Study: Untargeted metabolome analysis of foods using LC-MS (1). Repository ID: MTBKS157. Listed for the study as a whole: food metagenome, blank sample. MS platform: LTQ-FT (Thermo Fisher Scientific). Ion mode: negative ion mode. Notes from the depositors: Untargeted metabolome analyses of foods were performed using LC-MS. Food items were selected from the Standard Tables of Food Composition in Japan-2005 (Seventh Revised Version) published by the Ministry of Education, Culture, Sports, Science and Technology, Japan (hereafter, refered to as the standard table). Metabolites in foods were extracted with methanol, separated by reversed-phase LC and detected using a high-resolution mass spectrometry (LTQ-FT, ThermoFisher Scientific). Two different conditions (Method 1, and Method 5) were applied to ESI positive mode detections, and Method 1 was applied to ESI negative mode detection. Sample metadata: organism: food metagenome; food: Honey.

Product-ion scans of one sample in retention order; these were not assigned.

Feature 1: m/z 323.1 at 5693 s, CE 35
101.0;0.323|112.9;0.312|143.1;0.235|148.9;0.044|161.0;1.000|167.1;0.072|179.0;0.124|197.1;0.067|215.1;0.055|220.9;0.189|233.1;0.823|251.0;0.042|265.0;0.059|275.2;0.063|279.2;0.119|287.0;0.039|295.4;0.147|305.2;0.555

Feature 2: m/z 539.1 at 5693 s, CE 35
187.0;0.028|295.7;0.021|323.6;0.017|340.7;0.021|347.2;0.012|377.2;0.012|411.4;0.017|425.0;0.016|443.0;0.011|450.4;0.012|467.0;0.015|477.8;0.016|493.3;0.018|495.4;0.053|503.3;1.000|507.1;0.033|521.6;0.043|522.5;0.043

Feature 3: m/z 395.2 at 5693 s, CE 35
279.3;0.015|307.4;0.122|323.4;0.025|327.5;0.012|333.3;1.000|333.9;0.013|335.2;0.020|351.3;0.476|353.3;0.015|359.5;0.025|377.4;0.120

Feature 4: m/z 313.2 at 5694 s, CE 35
183.1;0.015|184.9;0.116|185.9;0.019|241.4;0.016|247.4;0.014|249.3;0.031|251.3;1.000|253.3;0.064|267.3;0.096|269.0;0.172|269.7;0.030|277.1;0.039|283.1;0.016|285.1;0.025|293.2;0.019|295.2;0.429|297.2;0.045|313.3;0.037

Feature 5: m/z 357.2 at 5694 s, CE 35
157.1;0.019|215.1;0.037|229.0;0.037|261.4;0.027|263.2;0.053|271.2;0.038|273.4;0.018|285.4;0.031|295.3;0.027|297.4;0.045|299.3;0.028|313.4;0.021|315.2;0.020|321.3;0.019|323.2;0.026|339.3;1.000|340.2;0.025|341.4;0.228

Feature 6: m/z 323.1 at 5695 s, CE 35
96.7;0.051|101.0;0.244|113.0;0.410|125.1;0.097|142.9;0.402|160.9;1.000|167.0;0.061|203.1;0.197|221.1;0.201|233.0;0.902|235.1;0.113|251.1;0.060|265.0;0.091|275.2;0.102|279.4;0.183|293.1;0.101|295.4;0.271|305.1;0.787

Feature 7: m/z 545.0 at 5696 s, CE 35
205.3;0.023|227.0;0.027|396.3;0.043|429.6;0.020|433.6;0.023|481.0;1.000|491.9;0.035|499.2;0.043|500.3;0.029|501.3;0.033|502.2;0.038|506.3;0.031|507.3;0.031|509.2;0.047|514.4;0.035|525.3;0.019|526.5;0.052|527.4;0.083

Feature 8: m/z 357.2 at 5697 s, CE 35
197.1;0.024|199.1;0.045|201.1;0.052|215.2;0.038|229.2;0.037|243.2;0.051|263.4;0.023|271.3;0.046|273.1;0.024|285.2;0.038|297.2;0.052|299.4;0.074|313.2;0.064|321.3;0.027|323.2;0.038|325.6;0.034|339.3;1.000|341.3;0.404

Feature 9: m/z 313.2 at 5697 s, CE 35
185.1;0.076|197.3;0.020|211.1;0.029|215.2;0.018|217.3;0.019|239.1;0.022|247.3;0.036|249.2;0.057|251.3;1.000|253.2;0.085|253.9;0.017|256.2;0.020|267.2;0.155|269.2;0.220|285.0;0.021|295.2;0.432|297.1;0.036|313.3;0.036

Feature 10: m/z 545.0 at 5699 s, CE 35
271.1;0.044|364.8;0.038|399.5;0.069|412.6;0.033|425.2;0.035|441.4;0.099|469.3;0.046|481.1;1.000|482.5;0.039|498.7;0.054|499.5;0.042|500.3;0.088|500.9;0.030|508.5;0.029|509.2;0.072|526.1;0.074|527.2;0.038|529.4;0.051

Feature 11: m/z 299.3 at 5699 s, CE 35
185.0;0.052|185.9;0.028|199.2;0.105|219.2;0.029|227.3;0.047|228.3;0.029|253.3;0.409|254.4;0.050|255.3;0.227|257.3;0.037|263.1;0.080|267.1;0.066|271.3;0.075|279.3;0.040|281.2;1.000|282.2;0.034|282.9;0.039|284.1;0.103

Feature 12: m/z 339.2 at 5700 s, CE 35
182.9;0.819|183.9;0.066|196.9;0.096|198.0;0.043|225.1;0.023|239.0;0.016|253.2;0.024|271.2;0.109|275.2;0.023|282.2;0.024|283.3;0.030|293.2;0.029|295.3;0.246|311.2;0.045|321.3;1.000|322.4;0.021|323.4;0.115|339.3;0.087
